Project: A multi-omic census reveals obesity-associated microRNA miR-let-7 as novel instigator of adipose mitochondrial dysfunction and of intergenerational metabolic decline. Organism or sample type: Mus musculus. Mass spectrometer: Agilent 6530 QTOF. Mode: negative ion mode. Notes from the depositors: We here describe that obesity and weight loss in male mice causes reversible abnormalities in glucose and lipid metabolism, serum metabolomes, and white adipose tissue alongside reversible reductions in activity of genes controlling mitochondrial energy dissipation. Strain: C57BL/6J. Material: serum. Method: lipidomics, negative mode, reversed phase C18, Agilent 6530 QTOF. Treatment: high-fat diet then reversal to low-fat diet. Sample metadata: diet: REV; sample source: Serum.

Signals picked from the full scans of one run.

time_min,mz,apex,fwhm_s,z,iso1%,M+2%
1.13,612.322,1.4e3,8,-,-,-
1.13,220.087,1.2e3,19,-,-,-
1.13,202.035,1.1e3,8,-,-,-
1.14,686.376,2.9e3,12,1,40,-
1.14,559.292,2.1e3,5,-,-,-
1.14,552.322,2.0e3,4,-,-,-
1.14,511.312,1.6e3,11,1,51,-
1.14,239.127,1.1e3,4,-,-,-
1.14,128.036,1.1e3,10,-,-,-
1.15,155.006,2.7e3,62,-,-,-
1.15,195.086,1.9e3,11,-,-,-
1.15,1155.677,1.3e3,8,1,67,-
1.15,183.008,1.1e3,8,-,-,-
1.16,606.362,3.3e3,6,-,-,-
1.16,599.332,2.3e3,6,-,-,-
1.16,995.607,1.3e3,7,1,56,-
1.16,714.355,1.2e3,7,-,-,-
1.16,335.215,1.1e3,14,-,-,-
1.16,288.016,1.1e3,8,-,-,-
1.17,600.349,1.3e3,7,-,-,-
1.17,541.333,1.3e3,9,-,-,-
1.17,718.491,1.3e3,4,-,-,-
1.17,795.345,1.1e3,10,-,-,-
1.17,1295.685,1.1e3,7,-,-,-
1.18,601.376,2.5e3,7,-,-,-
1.18,306.180,2.0e3,6,-,-,-
1.18,435.255,1.9e3,7,-,-,-
1.18,240.979,1.9e3,20,-,-,-
1.18,639.363,1.1e3,6,-,-,-
1.18,1213.682,2.6e3,7,1,59,32
1.18,631.380,2.3e3,4,-,-,-
1.18,532.308,2.1e3,5,-,-,-
1.18,615.369,1.8e3,8,-,-,-
1.18,1627.009,1.6e3,5,1,96,50
1.18,975.636,1.1e3,4,-,-,-
1.19,232.979,3.4e3,31,-,-,-
1.19,609.335,2.0e3,8,-,-,-
1.19,761.450,1.2e3,10,-,-,-
1.19,622.339,1.2e3,3,-,-,-
1.20,719.361,1.8e3,6,-,-,-
1.20,236.976,1.7e3,24,-,-,-
1.20,432.282,1.3e3,4,-,-,-
1.21,475.228,2.4e3,4,-,-,-
1.21,1207.666,2.3e3,7,1,74,25
1.21,609.325,1.9e3,4,-,-,-
1.21,585.356,1.6e3,9,-,-,-
1.21,652.327,1.3e3,5,-,-,-
1.22,558.347,3.2e3,9,-,-,-
1.22,1571.018,2.3e3,4,1,86,43
1.22,592.307,1.6e3,5,-,-,-
1.22,515.272,1.5e3,7,-,-,-
1.22,1647.986,1.2e3,27,-,-,-
1.22,675.422,1.2e3,10,-,-,-
1.23,292.032,3.2e3,23,-,-,-
1.23,794.341,2.3e3,11,-,-,-
1.23,1595.017,1.9e3,6,1,54,41
1.23,441.268,1.8e3,11,-,-,-
1.23,283.038,1.4e3,4,-,-,-
1.23,447.212,1.3e3,8,-,-,-
1.23,467.287,1.2e3,8,-,-,-
1.23,607.361,1.2e3,6,-,-,-
1.23,401.229,1.2e3,6,-,-,-
1.23,221.023,2.0e3,6,-,-,-
1.23,588.352,1.3e3,8,-,-,-
1.23,397.234,1.1e3,2,-,-,-
1.24,1157.696,2.0e3,10,1,59,38
1.24,947.609,2.0e3,5,1,53,-
1.24,171.138,1.5e3,29,-,-,-
1.24,96.972,1.2e3,28,-,-,-
1.25,1594.012,3.1e3,6,-,-,-
1.25,687.381,1.5e3,8,1,56,-
1.25,610.357,1.1e3,5,-,-,-
1.26,337.237,1.4e3,7,-,-,-
1.26,282.255,1.3e3,32,-,-,-
1.26,377.231,1.2e3,4,-,-,-
1.26,664.369,1.1e3,7,-,-,-
1.27,113.074,2.7e3,12,-,-,-
1.27,303.003,1.9e3,25,-,-,-
1.27,431.226,1.6e3,6,-,-,-
1.27,413.276,1.5e3,10,-,-,-
1.27,401.138,1.3e3,7,-,-,-
1.27,317.177,1.2e3,4,-,-,-
1.27,179.016,1.1e3,24,-,-,-
1.27,295.230,2.5e3,11,-,-,-
1.27,197.053,2.3e3,33,-,-,-
1.27,415.307,1.6e3,28,-,-,-
1.27,876.342,1.3e3,10,-,-,-
1.27,1125.707,1.3e3,11,-,-,-
1.28,101.009,1.8e3,3,-,-,-
1.28,397.240,1.6e3,4,-,-,-
1.28,247.172,1.6e3,6,-,-,-
1.28,616.296,1.5e3,4,-,-,-
1.28,181.010,1.4e3,4,-,-,-
1.28,335.035,1.4e3,5,-,-,-
1.28,469.239,1.1e3,4,-,-,-
1.29,513.325,3.3e3,10,-,-,-
1.29,365.269,1.7e3,5,-,-,-
1.29,375.184,1.5e3,15,-,-,-
1.29,512.324,1.2e3,12,-,-,-
1.30,225.013,2.0e3,5,-,-,-
1.30,717.422,1.7e3,10,-,-,-
1.30,625.330,1.5e3,8,-,-,-
1.31,526.297,2.5e3,9,1,40,-
1.31,269.093,2.1e3,7,-,-,-
1.31,345.248,1.3e3,6,-,-,-
1.31,311.173,1.1e3,13,-,-,-
1.32,629.368,2.7e3,25,-,-,-
1.32,598.372,2.0e3,7,1,50,-
1.32,514.324,1.6e3,6,-,-,-
1.32,294.182,1.4e3,14,-,-,-
1.32,171.098,1.8e3,3,-,-,-
1.32,195.088,1.6e3,6,-,-,-
1.32,397.235,1.1e3,6,-,-,-
1.33,211.173,2.6e3,6,-,-,-
1.33,300.012,1.8e3,98,-,-,-
1.33,902.356,1.7e3,11,-,-,-
1.33,565.186,1.3e3,8,-,-,-
1.33,760.338,1.1e3,9,-,-,-
1.34,634.337,2.7e3,7,1,33,-
1.34,640.381,2.3e3,8,1,47,-
1.34,363.180,2.2e3,5,-,-,-
1.34,610.369,1.8e3,4,-,-,-
1.34,558.334,1.7e3,4,-,-,-
1.34,239.063,1.6e3,4,-,-,-
1.34,827.376,1.1e3,11,-,-,-
1.35,1183.709,3.2e3,5,1,63,22
1.35,820.355,2.6e3,9,1,41,-
1.35,569.340,1.8e3,6,-,-,-
1.35,253.033,1.7e3,8,-,-,-
1.35,1265.711,1.6e3,5,1,77,-
1.35,240.978,1.4e3,11,-,-,-
1.35,381.258,1.4e3,14,-,-,-
1.36,221.018,2.0e3,6,-,-,-
1.36,908.374,1.2e3,12,-,-,-
1.36,417.242,1.2e3,6,-,-,-
1.37,267.094,1.2e3,8,-,-,-
1.37,202.037,1.2e3,5,-,-,-
1.37,826.373,2.3e3,10,-,-,-
1.37,234.980,2.2e3,16,-,-,-
1.37,673.397,2.1e3,11,-,-,-
1.37,356.282,1.4e3,6,-,-,-
1.38,367.233,2.8e3,9,1,29,-
1.38,401.193,2.7e3,3,1,25,-
1.38,291.011,2.6e3,19,-,-,-
1.38,337.234,1.5e3,14,-,-,-
1.38,483.188,1.1e3,3,-,-,-
1.38,288.029,1.1e3,7,-,-,-
1.39,499.303,2.8e3,9,-,-,-
1.40,340.127,1.7e3,25,-,-,-
1.40,203.032,1.4e3,6,-,-,-
1.41,469.299,3.3e3,12,1,39,-
1.42,560.300,2.7e3,5,1,32,-
1.42,233.028,1.3e3,26,-,-,-
1.42,181.010,1.3e3,8,-,-,-
1.43,221.023,2.1e3,6,-,-,-
1.43,629.190,1.1e3,5,-,-,-
1.44,389.292,2.6e3,54,-,-,-
1.44,631.385,1.2e3,19,-,-,-
1.45,224.027,2.4e3,32,-,-,-
1.45,538.350,1.3e3,5,-,-,-
1.45,629.198,1.1e3,9,-,-,-
1.47,353.213,2.4e3,3,-,-,-
1.47,388.032,1.1e3,20,-,-,-
1.47,536.267,2.2e3,6,-,-,-
1.47,557.340,1.5e3,8,-,-,-
1.48,579.355,1.2e3,5,-,-,-
1.49,454.265,2.5e3,4,-,-,-
1.49,311.172,1.2e3,4,-,-,-
1.49,171.103,1.1e3,4,-,-,-
1.50,219.007,1.7e3,30,-,-,-
1.50,373.013,1.6e3,9,-,-,-
1.50,422.148,1.4e3,3,-,-,-
1.50,249.186,1.3e3,4,-,-,-
1.50,359.005,1.1e3,10,-,-,-
1.51,217.121,2.4e3,2,-,-,-
1.51,227.203,2.1e3,40,-,-,-
1.51,283.037,1.6e3,26,-,-,-
1.52,425.274,2.2e3,11,-,-,-
1.52,586.350,1.2e3,18,-,-,-
1.53,309.179,2.8e3,38,-,-,-
1.53,363.236,1.1e3,8,-,-,-
1.54,511.365,3.0e3,6,1,42,-
1.54,389.196,2.5e3,13,1,36,-
1.55,387.276,3.4e3,6,1,28,-
1.55,221.017,1.7e3,8,-,-,-
1.55,471.199,1.5e3,12,1,39,-
1.56,174.007,2.2e3,10,-,-,-
1.56,158.941,1.7e3,18,-,-,-
1.56,397.229,1.3e3,5,-,-,-
1.57,436.286,1.9e3,5,-,-,-
1.58,709.022,1.1e3,21,-,-,-
1.59,397.234,1.4e3,9,-,-,-
1.60,134.868,1.6e3,24,-,-,-
1.60,337.227,1.3e3,6,-,-,-
1.60,311.175,1.1e3,8,-,-,-
1.61,566.383,2.1e3,7,-,-,-
1.61,331.191,2.8e3,6,-,-,-
1.61,379.250,1.1e3,8,-,-,-
1.62,551.035,1.6e3,24,-,-,-
1.64,585.347,2.7e3,11,-,-,-
1.64,379.248,1.5e3,7,-,-,-
1.65,213.188,1.7e3,7,-,-,-
1.65,423.152,1.5e3,26,-,-,-
1.65,397.229,1.5e3,12,-,-,-
1.65,382.296,1.2e3,4,-,-,-
1.65,146.975,1.1e3,13,-,-,-
1.65,130.949,1.1e3,10,-,-,-
1.66,374.996,2.6e3,94,-,-,-
1.66,594.375,1.1e3,8,1,59,-
1.67,217.125,2.3e3,7,-,-,-
1.68,381.236,1.1e3,13,-,-,-
1.69,61.991,3.5e3,23,-,-,-
1.69,138.023,1.6e3,31,-,-,-
1.69,422.146,1.5e3,11,-,-,-
1.70,197.966,1.9e3,21,-,-,-
1.70,195.085,1.4e3,4,-,-,-
1.71,337.220,1.3e3,6,-,-,-
1.72,353.205,2.0e3,17,1,36,-
1.72,277.186,1.4e3,5,-,-,-
1.73,421.159,3.4e3,23,-,-,-
1.74,171.098,1.2e3,10,-,-,-
1.75,376.104,1.9e3,22,-,-,-
1.75,423.275,1.7e3,8,-,-,-
1.75,358.999,1.4e3,10,-,-,-
1.75,255.017,1.1e3,4,-,-,-
1.76,159.977,1.6e3,6,-,-,-
1.76,417.322,1.1e3,8,-,-,-
1.76,581.365,1.5e3,9,-,-,-
1.76,687.410,1.2e3,8,1,69,-
1.77,541.320,2.1e3,14,-,-,-
1.77,340.130,1.5e3,12,-,-,-
1.77,551.030,1.5e3,5,-,-,-
1.77,482.156,1.3e3,37,-,-,-
1.78,113.074,2.9e3,18,-,-,-
1.79,355.231,2.8e3,6,-,-,-
1.79,422.136,1.8e3,3,-,-,-
1.79,373.014,1.6e3,23,-,-,-
1.79,353.209,1.3e3,9,-,-,-
1.80,430.160,1.4e3,89,-,-,-
1.80,253.037,1.7e3,5,-,-,-
1.80,501.265,1.2e3,5,-,-,-
1.81,221.025,2.7e3,6,-,-,-
1.81,240.978,1.4e3,20,-,-,-
1.82,747.389,2.6e3,10,1,38,-
1.82,335.036,1.7e3,11,-,-,-
1.82,172.034,1.7e3,8,-,-,-
1.82,375.182,1.6e3,22,-,-,-
1.82,269.095,1.3e3,10,-,-,-
1.82,640.343,1.2e3,10,-,-,-
1.82,680.367,1.1e3,2,-,-,-
1.82,202.038,1.1e3,6,-,-,-
1.83,253.035,1.9e3,14,-,-,-
1.83,762.351,1.4e3,4,-,-,-
1.83,357.214,1.3e3,2,-,-,-
1.84,1187.742,3.4e3,7,1,67,-
1.84,828.388,2.9e3,12,1,50,-
1.84,1269.743,2.2e3,7,1,75,-
1.84,197.053,2.2e3,35,-,-,-
1.85,636.352,3.2e3,8,1,41,-
1.85,358.299,3.0e3,7,1,27,-
1.85,475.213,2.6e3,16,-,-,-
1.85,340.128,2.0e3,12,-,-,-
1.85,181.012,1.8e3,12,-,-,-
1.85,1351.747,1.3e3,8,-,-,-
1.85,586.378,1.2e3,6,-,-,-
1.85,642.397,2.2e3,7,-,-,-
1.85,568.362,1.9e3,8,1,42,-
1.85,419.257,1.6e3,8,-,-,-
1.85,463.288,1.5e3,10,-,-,-
1.85,762.359,1.3e3,5,-,-,-
1.86,560.333,1.9e3,10,1,56,-
1.86,422.143,1.2e3,2,-,-,-
1.86,1263.726,1.2e3,7,-,-,-
1.86,203.030,1.2e3,13,-,-,-
1.87,822.371,3.0e3,10,1,44,21
1.87,509.345,2.0e3,9,-,-,-
1.87,910.390,1.4e3,13,1,52,-
1.87,1352.747,1.1e3,7,-,-,-
1.88,292.033,1.9e3,22,-,-,-
1.88,333.207,1.7e3,7,-,-,-
1.88,337.234,1.5e3,10,-,-,-
1.88,559.340,1.3e3,10,-,-,-
1.88,179.016,1.1e3,35,-,-,-
1.89,904.373,2.3e3,12,-,-,-
1.89,497.295,1.3e3,17,-,-,-
1.90,643.391,1.7e3,12,-,-,-
1.91,291.012,2.2e3,31,-,-,-
1.92,437.292,2.2e3,6,1,38,-
1.92,461.296,1.8e3,7,1,41,-
1.92,269.090,1.4e3,4,-,-,-
1.93,511.364,1.3e3,8,-,-,-
1.94,400.149,3.4e3,102,-,-,-
1.94,225.007,2.9e3,44,-,-,-
1.94,221.023,2.4e3,7,-,-,-
1.94,239.204,1.9e3,17,-,-,-
1.94,373.014,1.5e3,30,-,-,-
1.94,583.640,1.2e3,3,-,-,-
1.95,101.005,2.1e3,93,-,-,-
1.95,195.088,1.8e3,17,-,-,-
1.95,299.201,1.1e3,7,-,-,-
1.95,172.035,1.2e3,4,-,-,-
1.95,293.055,1.2e3,7,-,-,-
1.95,347.261,1.1e3,5,-,-,-
1.98,422.141,1.9e3,13,-,-,-
1.98,301.005,1.4e3,7,-,-,-
1.98,388.032,1.1e3,29,-,-,-
1.99,341.114,2.7e3,35,-,-,-
1.99,358.999,1.3e3,5,-,-,-
1.99,629.191,1.1e3,8,-,-,-
2.00,96.971,1.2e3,12,-,-,-
2.00,239.063,1.1e3,5,-,-,-
2.02,113.074,3.0e3,48,-,-,-
2.02,158.942,1.6e3,17,-,-,-
2.02,500.178,1.3e3,50,-,-,-
2.03,101.008,1.8e3,4,-,-,-
2.04,253.033,1.4e3,6,-,-,-
2.04,301.009,1.2e3,21,-,-,-
2.05,401.139,2.3e3,44,-,-,-
2.05,233.030,2.0e3,27,-,-,-
2.05,335.037,1.9e3,21,-,-,-
2.05,277.189,1.2e3,7,-,-,-
2.06,690.397,1.3e3,5,1,54,-
2.06,253.139,1.2e3,6,-,-,-
2.07,171.100,1.3e3,6,-,-,-
2.07,118.972,1.1e3,12,-,-,-
2.08,209.007,1.5e3,74,-,-,-
2.08,292.033,1.1e3,3,-,-,-
2.08,311.170,1.1e3,7,-,-,-
2.08,543.298,1.1e3,5,-,-,-
2.09,551.034,1.4e3,13,-,-,-
2.09,363.179,2.9e3,7,-,-,-
2.09,385.193,2.4e3,8,1,32,-
2.09,549.199,2.2e3,6,-,-,-
2.09,283.041,1.5e3,9,-,-,-
2.10,555.216,2.8e3,7,1,31,-
2.10,477.393,1.3e3,5,-,-,-
2.10,483.143,1.1e3,13,-,-,-
2.11,631.200,2.0e3,7,1,28,-
2.11,637.219,1.5e3,7,-,-,-
2.11,325.186,1.5e3,10,-,-,-
2.11,559.393,1.4e3,4,-,-,-
2.11,228.327,1.3e3,5,-,-,-
2.11,146.975,1.3e3,8,-,-,-
2.12,467.197,2.5e3,7,1,34,-
2.12,312.183,2.4e3,7,-,-,-
2.12,340.128,1.5e3,8,-,-,-
2.12,543.310,1.1e3,3,-,-,-
2.13,389.291,3.1e3,39,-,-,-
2.13,339.215,1.8e3,9,-,-,-
2.13,599.362,1.3e3,13,1,58,-
2.14,359.003,1.4e3,12,-,-,-
2.14,377.093,1.1e3,11,-,-,-
2.15,384.314,3.2e3,9,1,34,-
2.15,159.980,2.3e3,27,-,-,-
2.15,283.036,1.3e3,9,-,-,-
2.15,253.036,1.2e3,10,-,-,-
2.16,539.000,1.8e3,31,-,-,-
2.16,158.941,1.4e3,2,-,-,-
2.16,455.106,1.1e3,10,-,-,-
2.17,422.145,1.7e3,6,-,-,-
2.17,282.258,1.1e3,6,-,-,-
2.18,477.306,1.2e3,9,-,-,-
2.19,621.002,1.4e3,29,-,-,-
2.19,132.871,1.6e3,29,-,-,-
2.20,340.129,1.4e3,5,-,-,-
2.21,431.177,1.1e3,15,-,-,-
2.22,253.032,1.2e3,3,-,-,-
2.24,174.005,3.1e3,35,-,-,-
2.24,299.261,3.1e3,7,1,19,-
2.24,401.138,1.8e3,60,-,-,-
2.24,956.976,1.3e3,72,-,-,-
2.24,130.947,1.1e3,26,-,-,-
2.25,456.998,2.0e3,85,1,19,-
2.25,381.253,1.2e3,5,-,-,-
2.28,155.008,1.9e3,7,-,-,-
2.28,158.942,1.6e3,12,-,-,-
2.29,197.966,2.6e3,49,-,-,-
2.29,551.033,1.6e3,13,-,-,-
2.29,523.232,1.6e3,7,-,-,-
2.29,282.257,1.1e3,7,-,-,-
2.30,441.233,3.2e3,10,1,33,-
2.31,376.104,2.2e3,45,-,-,-
2.31,413.200,1.1e3,6,-,-,-
2.32,435.210,1.2e3,6,-,-,-
2.32,703.005,1.2e3,28,-,-,-
2.33,291.011,1.8e3,12,-,-,-
2.34,221.021,1.6e3,4,-,-,-
2.34,197.051,1.4e3,7,-,-,-
2.34,217.125,2.2e3,15,-,-,-
2.34,225.008,2.1e3,23,-,-,-
2.34,138.024,1.5e3,22,-,-,-
2.34,265.218,1.5e3,3,-,-,-
2.34,359.001,1.4e3,33,-,-,-
2.35,383.224,2.4e3,8,-,-,-
2.36,555.338,1.3e3,10,-,-,-
2.37,475.210,1.4e3,6,-,-,-
2.37,195.085,1.3e3,5,-,-,-
2.37,378.101,1.2e3,23,-,-,-
2.38,269.247,1.3e3,14,-,-,-
2.38,482.154,1.2e3,15,-,-,-
